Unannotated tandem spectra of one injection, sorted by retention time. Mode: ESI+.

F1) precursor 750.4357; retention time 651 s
105.069 (1), 158.960 (2), 226.949 (1), 307.229 (1), 430.912 (1), 494.566 (1), 495.567 (2), 496.585 (1), 508.585 (2), 523.593 (2), 653.313 (3), 685.424 (1), 693.341 (2), 694.350 (2), 695.350 (1), 696.347 (1), 709.081 (1), 709.378 (100), 710.300 (1), 710.384 (58), 711.379 (69), 712.382 (25), 713.386 (7), 746.458 (2), 746.852 (2), 747.415 (1), 747.487 (3), 748.508 (1)

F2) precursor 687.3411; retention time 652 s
141.055 (7), 158.962 (7), 226.947 (12), 266.110 (6), 292.954 (6), 300.169 (7), 324.237 (6), 327.165 (8), 361.240 (6), 411.314 (6), 430.920 (7), 434.330 (6), 478.379 (7), 508.169 (6), 510.207 (7), 527.200 (32), 537.234 (6), 541.220 (9), 542.225 (17), 599.268 (6), 609.251 (8), 626.456 (7), 641.269 (10), 642.281 (32), 643.284 (12), 658.292 (6), 684.482 (8), 685.432 (100)

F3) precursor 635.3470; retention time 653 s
106.959 (5), 135.115 (5), 146.113 (5), 158.962 (5), 159.970 (5), 199.091 (5), 226.950 (39), 294.939 (12), 321.182 (11), 357.195 (5), 362.923 (45), 378.260 (5), 394.832 (5), 430.911 (42), 460.226 (6), 480.559 (5), 486.954 (5), 498.895 (11), 533.254 (5), 551.339 (6), 558.576 (5), 561.284 (13), 566.889 (8), 577.314 (5), 598.879 (5), 600.395 (5), 632.459 (9), 633.468 (100)

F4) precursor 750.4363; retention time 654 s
226.950 (2), 277.172 (1), 494.567 (1), 560.217 (1), 631.424 (1), 653.316 (1), 693.347 (4), 694.350 (2), 695.344 (2), 696.347 (2), 709.121 (1), 709.381 (100), 710.384 (51), 710.538 (1), 711.380 (54), 712.382 (25), 713.381 (7), 746.850 (2), 747.834 (2), 748.477 (1)

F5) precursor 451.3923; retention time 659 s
119.087 (37), 158.992 (42), 173.006 (39), 178.989 (36), 204.027 (34), 226.950 (100), 252.873 (38), 259.018 (37), 309.100 (39), 315.046 (52), 334.947 (38), 336.834 (36), 348.981 (38), 354.794 (34), 382.300 (33), 412.005 (36), 413.347 (38), 449.294 (34), 449.330 (66), 449.365 (29)

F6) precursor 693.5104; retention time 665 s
105.068 (23), 109.067 (23), 158.965 (37), 178.081 (22), 204.096 (24), 215.150 (23), 218.116 (29), 224.105 (22), 226.948 (41), 256.126 (45), 305.213 (27), 334.279 (24), 362.935 (38), 392.272 (22), 408.256 (37), 409.260 (25), 422.266 (27), 438.499 (28), 440.281 (29), 451.299 (24), 452.296 (27), 488.871 (23), 489.772 (28), 556.771 (26), 570.365 (24), 675.473 (29), 690.527 (30), 691.470 (100)

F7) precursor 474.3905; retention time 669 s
172.070 (78), 172.114 (100), 175.953 (56), 186.095 (66), 187.102 (49), 188.104 (49), 200.941 (59), 204.192 (58), 255.156 (50), 269.955 (42), 270.976 (49), 271.117 (45), 288.035 (45), 304.970 (43), 317.013 (60), 373.309 (42), 388.846 (43), 391.346 (47), 429.386 (56), 454.327 (48), 454.781 (49), 456.358 (48), 471.089 (66), 471.333 (56), 472.052 (42), 472.097 (51), 472.320 (45), 472.490 (92)

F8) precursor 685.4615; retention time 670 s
136.109 (34), 148.121 (29), 159.120 (32), 226.946 (77), 291.167 (31), 362.923 (36), 379.911 (59), 402.237 (32), 411.939 (37), 430.905 (34), 431.033 (34), 445.798 (31), 491.200 (32), 492.754 (31), 499.164 (34), 522.601 (32), 570.456 (30), 594.273 (36), 615.458 (45), 619.436 (82), 628.833 (34), 648.967 (32), 651.402 (37), 681.467 (32), 682.458 (39), 683.487 (100), 683.669 (32), 683.714 (36)

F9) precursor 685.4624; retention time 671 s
226.948 (69), 242.926 (46), 246.938 (49), 261.155 (40), 271.067 (53), 276.088 (66), 301.168 (49), 328.969 (44), 340.215 (49), 362.923 (43), 363.251 (40), 373.197 (39), 387.250 (47), 430.917 (53), 435.315 (47), 454.199 (40), 457.335 (39), 522.615 (44), 538.212 (47), 543.447 (48), 599.275 (50), 618.728 (82), 627.520 (41), 649.472 (40), 652.443 (41), 681.317 (40), 682.606 (46), 683.463 (100)

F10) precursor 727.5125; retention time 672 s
226.950 (13), 227.957 (9), 263.108 (8), 269.098 (10), 285.146 (15), 355.216 (8), 361.902 (8), 362.917 (22), 388.857 (8), 411.304 (9), 419.250 (9), 433.266 (9), 440.271 (8), 494.549 (9), 525.823 (9), 584.428 (13), 585.286 (8), 593.821 (9), 650.517 (9), 658.512 (10), 662.609 (10), 685.430 (100), 686.435 (43), 687.433 (17), 708.468 (9), 724.496 (9), 724.514 (12), 725.490 (14)

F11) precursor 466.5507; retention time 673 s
214.249 (64), 223.127 (70), 226.944 (48), 240.269 (62), 242.290 (70), 243.282 (58), 270.313 (75), 271.324 (61), 276.178 (87), 282.271 (75), 407.190 (86), 424.449 (53), 425.337 (77), 425.464 (55), 463.378 (100), 464.307 (53), 464.383 (47), 464.515 (59)

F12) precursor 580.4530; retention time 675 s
118.051 (7), 121.026 (7), 158.972 (8), 176.114 (7), 180.187 (9), 198.215 (7), 207.095 (7), 212.831 (7), 242.282 (9), 312.293 (7), 314.177 (6), 317.215 (7), 320.880 (7), 326.308 (7), 362.265 (100), 363.268 (23), 375.270 (6), 379.911 (7), 427.397 (8), 477.226 (8), 536.585 (10), 536.632 (7), 537.379 (7), 576.864 (8), 577.380 (7), 578.351 (9), 578.651 (9), 580.460 (10)

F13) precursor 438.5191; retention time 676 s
185.882 (39), 189.015 (50), 212.236 (37), 214.254 (100), 215.254 (36), 242.278 (59), 284.297 (47), 377.188 (33), 432.117 (33), 436.235 (36)

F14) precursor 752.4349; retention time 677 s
164.907 (5), 193.043 (4), 226.944 (11), 335.163 (5), 362.940 (4), 383.263 (4), 403.161 (4), 447.139 (5), 481.279 (4), 494.561 (4), 495.548 (4), 515.416 (4), 608.312 (5), 687.460 (5), 694.345 (11), 695.346 (7), 709.380 (100), 710.381 (48), 710.502 (4), 711.381 (57), 712.378 (19), 713.184 (5), 713.382 (10), 731.489 (5), 748.473 (5), 749.499 (9), 750.443 (4), 750.483 (10)

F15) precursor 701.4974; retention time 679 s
158.963 (16), 226.948 (35), 227.955 (9), 276.258 (8), 294.933 (9), 362.229 (11), 362.923 (38), 363.930 (10), 430.912 (100), 431.917 (10), 441.381 (7), 459.281 (15), 494.567 (8), 498.900 (19), 542.417 (16), 555.238 (7), 558.408 (57), 559.408 (12), 560.424 (10), 563.330 (12), 566.885 (17), 568.386 (9), 568.567 (7), 683.458 (34), 684.464 (18), 698.533 (9), 699.464 (11), 699.497 (12)

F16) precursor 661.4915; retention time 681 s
138.052 (16), 168.065 (19), 179.138 (18), 194.101 (15), 222.153 (15), 230.114 (15), 235.131 (22), 252.887 (25), 259.159 (14), 268.173 (15), 279.259 (16), 312.050 (20), 316.192 (17), 346.272 (18), 349.199 (31), 361.303 (14), 406.232 (20), 411.326 (15), 524.852 (14), 525.432 (15), 577.854 (14), 579.348 (14), 579.453 (15), 627.448 (22), 656.876 (17), 659.399 (22), 659.433 (20), 659.495 (100)

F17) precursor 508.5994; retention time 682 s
230.268 (51), 242.281 (51), 242.918 (50), 243.128 (51), 256.258 (64), 256.298 (56), 261.072 (54), 268.301 (43), 270.312 (100), 271.314 (62), 284.291 (64), 284.328 (49), 284.902 (56), 287.158 (49), 306.895 (61), 365.255 (49), 403.936 (56), 408.771 (61), 418.229 (54), 436.231 (64), 453.777 (50), 470.338 (49), 471.112 (54), 501.850 (58), 505.415 (65), 505.798 (75), 506.288 (53), 506.559 (60)

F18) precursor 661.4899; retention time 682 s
123.114 (12), 135.052 (11), 149.134 (12), 173.150 (16), 184.888 (11), 235.131 (18), 250.146 (15), 252.880 (21), 293.184 (13), 303.253 (16), 304.189 (12), 321.280 (13), 334.194 (12), 349.195 (70), 350.203 (23), 375.275 (13), 403.249 (17), 405.221 (20), 430.907 (14), 456.846 (13), 495.267 (13), 501.320 (17), 518.416 (11), 535.369 (13), 594.459 (12), 658.481 (21), 659.378 (11), 659.496 (100)

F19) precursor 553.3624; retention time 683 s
121.105 (2), 158.075 (3), 216.102 (2), 243.942 (3), 257.269 (2), 293.865 (2), 332.178 (2), 352.912 (3), 385.152 (3), 433.053 (2), 441.214 (5), 494.565 (2), 497.278 (100), 498.281 (34), 499.279 (10), 499.921 (2), 500.297 (4), 505.335 (2), 518.847 (3), 538.636 (3), 539.310 (2), 550.347 (2), 550.414 (3), 550.550 (6), 550.619 (8), 551.377 (3), 551.619 (6), 551.626 (4)

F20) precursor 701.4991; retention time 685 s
158.963 (21), 226.951 (60), 362.229 (23), 362.926 (51), 430.913 (100), 431.919 (21), 441.382 (17), 442.380 (9), 498.899 (30), 542.412 (22), 543.417 (11), 558.411 (57), 559.414 (13), 560.429 (10), 566.888 (21), 568.397 (10), 634.871 (13), 637.454 (9), 639.051 (10), 655.471 (11), 658.477 (10), 683.460 (56), 683.533 (9), 684.469 (18), 685.474 (12), 697.511 (15), 698.505 (14), 699.499 (18)

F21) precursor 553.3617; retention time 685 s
158.960 (2), 158.983 (3), 202.955 (2), 235.130 (3), 254.291 (3), 283.313 (3), 300.095 (3), 310.307 (2), 317.167 (2), 352.796 (3), 441.215 (9), 442.213 (3), 473.912 (3), 482.220 (3), 497.280 (100), 498.282 (33), 499.282 (13), 500.294 (3), 500.910 (2), 515.281 (3), 518.844 (3), 534.562 (2), 538.305 (4), 550.383 (3), 550.628 (8), 551.363 (3), 551.632 (5), 553.356 (3)

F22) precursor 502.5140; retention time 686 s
158.964 (58), 170.968 (24), 226.949 (92), 227.954 (29), 228.957 (47), 236.032 (19), 252.882 (29), 263.127 (17), 265.959 (21), 301.170 (17), 315.207 (17), 320.864 (100), 367.379 (21), 388.846 (23), 404.295 (17), 438.182 (17), 453.358 (24), 459.278 (17), 459.376 (17), 461.358 (18), 463.322 (17), 467.281 (17), 486.430 (17), 495.816 (17), 499.401 (19), 500.364 (27), 500.442 (22), 500.517 (67)

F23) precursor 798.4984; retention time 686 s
147.122 (17), 151.147 (16), 226.950 (92), 252.873 (21), 335.131 (16), 362.925 (32), 390.857 (16), 426.144 (18), 427.173 (19), 430.917 (36), 458.174 (23), 470.133 (42), 498.915 (26), 502.160 (43), 520.169 (100), 521.164 (17), 522.598 (15), 563.347 (15), 566.893 (26), 617.336 (15), 634.869 (24), 660.804 (14), 663.648 (14), 794.543 (19), 794.617 (22), 795.455 (14), 795.552 (39), 796.532 (22)

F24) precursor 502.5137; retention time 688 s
61.992 (10), 131.140 (10), 158.959 (13), 184.885 (12), 226.949 (100), 227.955 (13), 228.955 (9), 232.161 (9), 238.967 (10), 252.873 (12), 292.196 (10), 294.934 (18), 301.171 (12), 320.750 (9), 320.863 (16), 362.926 (13), 388.345 (11), 388.851 (25), 392.073 (9), 403.262 (12), 445.280 (9), 458.126 (9), 468.296 (9), 478.328 (13), 498.820 (9), 499.367 (9), 500.360 (11), 500.521 (39)

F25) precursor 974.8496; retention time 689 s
197.986 (6), 226.950 (24), 294.941 (9), 362.925 (10), 379.796 (5), 430.800 (5), 430.914 (24), 432.915 (7), 467.533 (6), 481.546 (5), 494.380 (5), 494.564 (100), 495.566 (34), 496.571 (9), 497.029 (6), 498.900 (8), 507.266 (6), 522.594 (18), 523.599 (7), 550.186 (7), 566.878 (8), 735.258 (6), 838.840 (18), 897.279 (7), 908.786 (6), 949.904 (6), 955.427 (6), 960.544 (7)

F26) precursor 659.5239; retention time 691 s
114.127 (58), 123.111 (51), 166.085 (53), 184.130 (74), 194.128 (47), 226.949 (72), 235.132 (80), 264.156 (54), 279.167 (55), 286.174 (61), 293.181 (53), 304.191 (93), 320.861 (59), 333.237 (49), 348.218 (71), 356.258 (69), 360.285 (70), 361.299 (45), 374.266 (100), 399.317 (50), 404.284 (45), 429.314 (46), 524.831 (48), 592.820 (88), 657.286 (52), 657.463 (72), 657.473 (59), 657.506 (57)

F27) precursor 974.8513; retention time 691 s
226.949 (22), 362.926 (11), 367.237 (7), 430.910 (19), 494.565 (100), 494.745 (7), 495.571 (43), 496.577 (14), 497.576 (7), 498.905 (15), 514.329 (7), 522.491 (6), 522.595 (23), 522.644 (7), 523.601 (8), 524.606 (9), 566.898 (14), 567.890 (6), 634.870 (6), 635.884 (6), 673.805 (7), 828.787 (6), 838.829 (19), 848.488 (6), 906.836 (11), 971.526 (7), 971.758 (7), 972.538 (6)

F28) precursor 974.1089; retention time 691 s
226.950 (52), 299.116 (8), 362.927 (21), 408.881 (7), 430.916 (15), 438.511 (6), 452.508 (7), 455.043 (6), 494.565 (100), 495.563 (43), 496.570 (11), 500.524 (7), 522.600 (22), 576.321 (7), 617.271 (8), 618.612 (7), 626.374 (7), 634.871 (17), 665.015 (7), 693.235 (9), 702.862 (14), 762.821 (7), 770.850 (13), 838.864 (8), 893.831 (9), 907.570 (7), 931.780 (7), 970.685 (6)

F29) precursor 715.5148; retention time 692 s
158.964 (29), 179.068 (17), 226.949 (53), 226.983 (16), 263.122 (21), 361.236 (17), 362.220 (20), 362.927 (28), 373.124 (17), 377.252 (16), 385.224 (17), 430.906 (25), 443.867 (18), 446.887 (17), 447.907 (17), 475.362 (16), 515.892 (19), 556.440 (19), 566.886 (29), 572.427 (100), 573.425 (32), 697.472 (71), 699.498 (21), 711.512 (33), 712.504 (22), 713.477 (27), 713.532 (56), 713.658 (17)

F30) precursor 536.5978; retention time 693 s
199.112 (57), 215.130 (37), 226.951 (44), 254.282 (40), 264.915 (56), 270.320 (48), 284.298 (100), 284.350 (41), 285.323 (46), 305.175 (38), 318.242 (41), 326.333 (44), 327.307 (42), 331.331 (48), 347.820 (37), 352.797 (53), 355.081 (62), 422.382 (38), 456.842 (37), 471.782 (45), 492.549 (40), 499.269 (26), 518.574 (43), 533.434 (76), 534.029 (60), 534.379 (41), 534.451 (55), 534.578 (89)

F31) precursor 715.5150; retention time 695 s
226.951 (67), 235.131 (27), 304.242 (26), 305.182 (28), 307.155 (37), 333.936 (24), 341.301 (29), 362.229 (26), 375.201 (25), 376.243 (29), 397.187 (43), 422.176 (24), 430.914 (41), 447.905 (38), 543.423 (24), 548.674 (27), 558.407 (49), 559.411 (33), 572.425 (58), 680.493 (26), 697.467 (100), 698.488 (55), 699.483 (27), 711.473 (28), 711.514 (41), 712.493 (44), 713.506 (58), 713.664 (29)

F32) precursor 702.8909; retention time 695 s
158.960 (21), 193.129 (8), 201.169 (8), 226.913 (7), 226.950 (64), 227.955 (7), 269.953 (7), 294.934 (15), 309.314 (7), 358.215 (7), 362.230 (11), 362.924 (59), 363.219 (11), 364.930 (7), 430.225 (7), 430.913 (100), 431.911 (8), 494.559 (16), 495.568 (10), 498.901 (25), 566.895 (13), 567.886 (10), 633.416 (11), 655.473 (12), 683.462 (9), 684.461 (9), 699.518 (28), 700.505 (18)

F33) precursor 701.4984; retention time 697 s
158.960 (34), 166.052 (7), 226.951 (83), 294.950 (8), 362.229 (11), 362.924 (44), 363.240 (8), 388.244 (7), 430.913 (100), 431.916 (17), 498.904 (31), 542.418 (12), 558.411 (36), 559.413 (18), 566.887 (24), 567.898 (9), 604.405 (9), 655.473 (30), 656.476 (15), 657.478 (14), 671.889 (9), 683.459 (32), 684.458 (8), 697.495 (15), 698.501 (16), 698.514 (12), 699.025 (8), 699.511 (20)

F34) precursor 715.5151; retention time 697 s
146.116 (13), 158.971 (15), 219.000 (13), 226.949 (29), 237.100 (13), 249.263 (13), 362.227 (23), 442.388 (13), 448.426 (13), 473.312 (20), 476.372 (13), 488.432 (14), 505.403 (13), 556.435 (22), 557.431 (20), 558.411 (22), 572.427 (65), 573.433 (16), 638.375 (13), 651.477 (21), 697.475 (100), 698.479 (34), 699.489 (27), 711.504 (28), 712.576 (15), 713.517 (30), 713.571 (17), 713.642 (19)

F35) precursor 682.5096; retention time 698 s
115.131 (57), 226.956 (91), 252.127 (51), 255.148 (47), 339.180 (62), 341.990 (49), 342.241 (63), 362.970 (75), 366.200 (47), 379.904 (48), 386.212 (97), 399.259 (51), 407.208 (54), 430.919 (51), 495.257 (66), 506.128 (48), 525.584 (66), 613.464 (54), 619.513 (47), 630.270 (47), 662.478 (76), 664.466 (67), 673.329 (58), 678.469 (67), 679.494 (100), 679.716 (71), 680.449 (96), 680.492 (71)

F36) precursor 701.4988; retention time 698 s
158.964 (15), 226.951 (64), 228.966 (6), 294.936 (11), 362.230 (8), 362.924 (29), 362.981 (6), 408.925 (5), 429.879 (7), 430.911 (100), 431.914 (9), 498.904 (17), 514.396 (5), 558.412 (21), 559.423 (7), 566.888 (16), 635.894 (5), 636.503 (5), 655.468 (16), 656.459 (7), 683.458 (16), 684.461 (19), 685.458 (9), 697.502 (11), 697.668 (6), 698.995 (9), 699.518 (26), 699.596 (13)

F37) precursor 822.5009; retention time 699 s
113.071 (12), 146.121 (11), 226.952 (30), 274.115 (10), 349.209 (10), 382.204 (10), 396.135 (11), 403.286 (10), 412.160 (10), 441.156 (10), 450.147 (14), 456.154 (18), 484.148 (11), 494.106 (10), 494.140 (13), 494.567 (12), 495.573 (10), 516.166 (10), 526.150 (11), 536.583 (20), 544.168 (100), 544.250 (10), 545.176 (32), 546.182 (10), 618.438 (13), 818.630 (11), 819.550 (13), 819.600 (13)

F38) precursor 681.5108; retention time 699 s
148.076 (30), 190.085 (30), 226.950 (100), 245.138 (29), 249.090 (30), 272.188 (33), 287.125 (36), 287.158 (31), 306.901 (34), 337.942 (31), 364.735 (29), 365.309 (30), 368.263 (37), 375.907 (30), 401.238 (31), 403.174 (31), 431.300 (31), 495.277 (34), 568.179 (32), 577.358 (33), 622.002 (30), 634.544 (31), 678.502 (52), 678.929 (36), 679.441 (33), 679.506 (69), 679.568 (44), 679.720 (39)

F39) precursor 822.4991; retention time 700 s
158.963 (8), 226.947 (12), 289.172 (7), 309.118 (11), 337.894 (8), 347.095 (11), 363.248 (7), 369.042 (7), 384.199 (8), 394.239 (7), 396.141 (9), 404.145 (7), 450.139 (9), 451.169 (8), 455.145 (16), 484.146 (13), 485.144 (7), 494.133 (12), 498.143 (7), 526.147 (9), 542.131 (9), 544.166 (100), 545.169 (36), 546.165 (27), 658.801 (9), 819.578 (14), 820.543 (8), 820.597 (14)

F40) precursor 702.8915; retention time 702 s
80.053 (9), 106.073 (13), 158.962 (70), 220.143 (11), 226.949 (100), 230.979 (10), 253.072 (9), 360.221 (10), 362.924 (39), 369.174 (13), 394.156 (9), 430.913 (72), 462.267 (10), 478.758 (11), 498.902 (20), 500.385 (9), 508.570 (9), 542.435 (11), 564.327 (9), 566.880 (16), 591.343 (9), 620.398 (9), 655.490 (10), 669.511 (9), 683.455 (13), 699.736 (11), 700.481 (12), 700.615 (12)

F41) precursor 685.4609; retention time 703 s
149.056 (58), 168.071 (62), 170.090 (68), 173.054 (69), 191.085 (68), 193.154 (65), 224.098 (66), 226.941 (68), 305.129 (62), 311.932 (65), 332.149 (68), 332.244 (60), 336.214 (60), 339.176 (82), 362.928 (66), 363.387 (71), 369.307 (66), 403.274 (62), 430.924 (62), 444.354 (63), 452.368 (68), 483.365 (62), 521.158 (62), 590.489 (62), 630.365 (65), 682.490 (63), 683.488 (100), 683.634 (80)

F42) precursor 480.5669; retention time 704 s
173.106 (61), 184.893 (68), 211.206 (61), 217.080 (67), 226.247 (54), 226.962 (57), 228.230 (46), 228.269 (61), 239.154 (57), 239.940 (49), 243.930 (57), 244.282 (51), 254.285 (51), 256.269 (100), 256.304 (79), 270.312 (47), 314.814 (64), 354.862 (53), 359.874 (61), 370.338 (65), 382.298 (56), 390.848 (50), 427.106 (49), 434.198 (51), 436.478 (56), 441.325 (57), 464.551 (61), 477.010 (60)

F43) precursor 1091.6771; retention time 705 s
226.950 (100), 228.960 (37), 275.111 (42), 294.944 (38), 320.147 (37), 430.919 (61), 447.894 (39), 460.002 (47), 460.216 (37), 464.894 (40), 471.103 (39), 497.434 (43), 515.896 (77), 560.250 (45), 592.260 (38), 605.538 (55), 637.425 (37), 646.285 (42), 649.233 (48), 735.173 (39), 787.524 (38), 833.170 (46), 860.764 (45), 953.601 (39), 972.774 (47), 976.509 (39), 1023.619 (52), 1087.337 (41)

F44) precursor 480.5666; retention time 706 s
171.082 (100), 174.941 (74), 200.989 (65), 242.921 (72), 254.287 (67), 256.265 (74), 257.265 (63), 268.291 (65), 268.320 (67), 274.976 (65), 284.335 (69), 295.300 (67), 299.322 (94), 349.231 (65), 370.332 (65), 373.719 (98), 413.251 (67), 462.379 (76), 464.516 (65)

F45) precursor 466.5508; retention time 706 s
129.984 (41), 158.967 (56), 214.250 (41), 226.952 (100), 232.892 (44), 243.285 (52), 268.291 (44), 270.309 (40), 294.934 (40), 324.148 (47), 361.310 (48), 458.454 (40), 463.282 (43), 464.225 (48), 464.417 (56), 464.524 (38)

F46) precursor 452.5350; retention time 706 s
133.087 (67), 158.965 (75), 178.979 (63), 184.891 (90), 200.202 (83), 218.929 (81), 239.117 (69), 268.849 (69), 269.868 (77), 333.994 (71), 370.823 (71), 386.978 (79), 418.467 (85), 432.413 (52), 433.970 (100), 450.418 (79), 450.498 (67)

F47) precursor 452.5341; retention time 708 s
184.888 (63), 226.957 (45), 228.238 (100), 245.944 (70), 283.294 (91), 385.175 (46), 443.297 (70), 450.368 (66)

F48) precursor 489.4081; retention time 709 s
121.097 (37), 145.823 (34), 184.886 (31), 216.921 (49), 219.923 (31), 222.147 (46), 226.947 (70), 232.122 (38), 235.134 (41), 237.229 (36), 242.286 (34), 274.799 (39), 302.821 (44), 320.993 (53), 350.196 (33), 352.793 (34), 377.264 (33), 379.327 (36), 403.359 (33), 423.327 (35), 445.402 (37), 450.346 (60), 453.305 (37), 469.797 (33), 486.430 (36), 487.322 (63), 487.360 (100), 487.504 (32)

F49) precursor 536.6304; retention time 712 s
101.076 (14), 158.960 (14), 175.959 (16), 200.951 (14), 254.282 (17), 255.122 (14), 260.892 (16), 261.063 (16), 268.293 (17), 282.111 (17), 284.299 (28), 284.310 (19), 285.282 (14), 336.800 (16), 350.391 (14), 400.910 (24), 453.793 (14), 464.250 (15), 464.297 (16), 493.554 (15), 495.433 (15), 504.337 (18), 533.363 (14), 533.823 (14), 534.325 (18), 534.452 (100), 534.540 (21), 534.647 (15)

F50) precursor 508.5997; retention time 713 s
173.064 (30), 210.113 (32), 226.947 (73), 234.184 (36), 256.297 (30), 270.310 (42), 271.331 (31), 272.072 (31), 282.268 (34), 284.292 (29), 284.324 (36), 336.413 (42), 353.805 (29), 378.256 (34), 410.871 (29), 437.151 (31), 439.145 (47), 470.345 (32), 475.311 (29), 482.480 (34), 491.502 (29), 501.383 (30), 504.310 (30), 504.360 (30), 504.395 (29), 505.733 (37), 506.563 (100), 506.821 (31)

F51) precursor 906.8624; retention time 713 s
158.961 (16), 198.897 (9), 226.950 (100), 227.952 (9), 229.128 (10), 294.943 (11), 362.919 (16), 430.906 (10), 458.837 (9), 474.938 (10), 484.388 (10), 504.257 (10), 522.616 (9), 566.885 (18), 567.903 (10), 568.206 (10), 576.268 (10), 608.916 (9), 611.492 (9), 634.869 (23), 666.821 (11), 683.468 (9), 702.860 (16), 770.852 (22), 772.868 (10), 902.824 (11), 903.589 (11), 904.557 (12)

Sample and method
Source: Cyanobacteria
MS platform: maXis
Preparation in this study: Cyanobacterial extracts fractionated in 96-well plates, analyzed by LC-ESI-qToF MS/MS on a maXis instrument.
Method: LC-ESI-qToF MS/MS, maXis
Data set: Cyanobacteria
